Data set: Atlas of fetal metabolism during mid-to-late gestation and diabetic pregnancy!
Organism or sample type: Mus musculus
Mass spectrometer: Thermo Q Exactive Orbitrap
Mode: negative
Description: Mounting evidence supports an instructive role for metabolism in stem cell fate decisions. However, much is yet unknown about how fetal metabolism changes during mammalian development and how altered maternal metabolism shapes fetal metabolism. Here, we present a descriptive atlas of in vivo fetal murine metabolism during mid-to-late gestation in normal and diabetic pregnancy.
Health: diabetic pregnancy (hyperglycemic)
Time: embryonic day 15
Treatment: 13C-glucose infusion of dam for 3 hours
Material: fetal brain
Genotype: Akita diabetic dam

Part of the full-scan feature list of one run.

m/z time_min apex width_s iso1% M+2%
129.042 9.92 4.4e4 17 - -
444.101 9.92 4.1e4 17 - -
75.771 9.92 3.6e4 20 - -
158.943 9.92 3.1e4 42 - -
341.038 9.92 2.9e4 13 - -
341.029 9.92 2.5e4 13 - -
91.030 9.92 2.3e4 246 - -
155.044 9.92 2.3e4 20 - -
156.029 9.92 2.1e4 17 - -
282.962 9.92 2.1e4 13 - -
236.987 9.92 1.8e4 39 - -
123.901 9.92 1.4e4 101 - -
330.022 9.98 1.3e5 20 - -
168.980 9.98 8.6e4 20 - -
303.140 9.98 6.6e4 23 - -
338.065 9.98 4.4e4 17 - -
303.152 9.98 2.7e4 20 - -
381.060 9.98 2.4e4 17 - -
129.037 9.98 2.1e4 82 - -
129.999 9.98 1.5e4 478 - -
211.995 10.03 1.7e5 20 - -
183.030 10.03 1.2e5 46 - -
94.992 10.03 6.5e4 26 - -
569.550 10.03 6.4e4 19 59 -
259.012 10.03 3.6e4 29 - -
184.951 10.03 3.0e4 52 - -
937.215 10.03 2.6e4 13 - -
829.076 10.03 2.3e4 19 - -
271.057 10.08 1.4e5 16 - -
182.955 10.08 9.2e4 83 - -
182.934 10.08 7.8e4 13 - -
611.299 10.08 6.5e4 26 - -
152.533 10.08 3.4e4 23 - -
305.212 10.08 3.3e4 13 - -
182.979 10.08 2.2e4 36 - -
144.029 10.08 1.9e4 13 - -
875.628 10.08 1.9e4 13 - -
611.342 10.08 1.9e4 16 - -
157.060 10.08 1.7e4 550 - -
78.792 10.08 1.6e4 20 - -
241.217 10.08 1.6e4 160 - -
165.039 10.14 2.2e5 33 6 -
298.023 10.14 1.8e5 33 9 -
917.219 10.14 1.2e5 16 99 -
649.096 10.14 8.1e4 23 34 29
333.028 10.14 8.0e4 16 - -
318.093 10.14 6.8e4 16 - -
928.210 10.14 6.2e4 16 86 -
203.042 10.14 5.1e4 13 - -
152.787 10.14 4.9e4 19 - -
380.014 10.14 4.7e4 26 - -
966.206 10.14 4.5e4 16 67 -
639.102 10.14 4.5e4 13 - -
822.231 10.14 4.4e4 23 - -
393.078 10.14 4.0e4 19 - -
630.117 10.14 3.5e4 16 70 -
334.026 10.14 3.4e4 19 - -
304.060 10.14 3.0e4 20 - -
641.107 10.14 2.8e4 13 - -
140.070 10.14 2.7e4 76 - -
182.944 10.14 2.6e4 49 - -
671.056 10.14 2.4e4 13 - -
622.628 10.14 2.0e4 13 - -
329.027 10.14 2.0e4 13 - -
226.038 10.14 1.8e4 23 - -
88.003 10.14 1.5e4 496 - -
171.076 10.14 1.5e4 378 - -
588.073 10.19 2.0e5 20 19 -
744.082 10.19 8.6e4 19 29 -
610.974 10.19 8.3e4 16 - -
175.997 10.19 8.1e4 16 - -
655.109 10.19 7.8e4 26 22 -
371.537 10.19 7.7e4 19 24 -
267.038 10.19 5.7e4 19 - -
293.533 10.19 4.7e4 16 - -
254.981 10.19 4.3e4 26 - -
977.198 10.19 3.0e4 13 109 -
205.034 10.19 3.0e4 26 - -
70.348 10.19 2.9e4 23 - -
184.060 10.19 2.7e4 62 - -
305.123 10.19 2.5e4 16 - -
267.289 10.19 2.3e4 13 - -
939.700 10.19 2.2e4 13 - -
223.009 10.19 2.1e4 26 - -
272.088 10.19 1.8e4 20 - -
200.985 10.19 1.7e4 29 - -
633.620 10.19 1.6e4 16 - -
94.982 10.19 1.4e4 30 - -
210.971 10.24 1.9e5 23 - -
610.111 10.24 1.6e5 16 - -
356.386 10.24 1.3e5 19 36 -
731.101 10.24 1.1e5 29 32 -
182.988 10.24 1.0e5 43 - -
554.121 10.24 6.6e4 19 - -
209.975 10.24 5.8e4 19 - -
304.552 10.24 4.9e4 19 - -
270.938 10.24 4.6e4 16 - -
184.952 10.24 2.7e4 128 - -
88.977 10.24 2.5e4 16 - -
132.994 10.24 2.4e4 13 - -
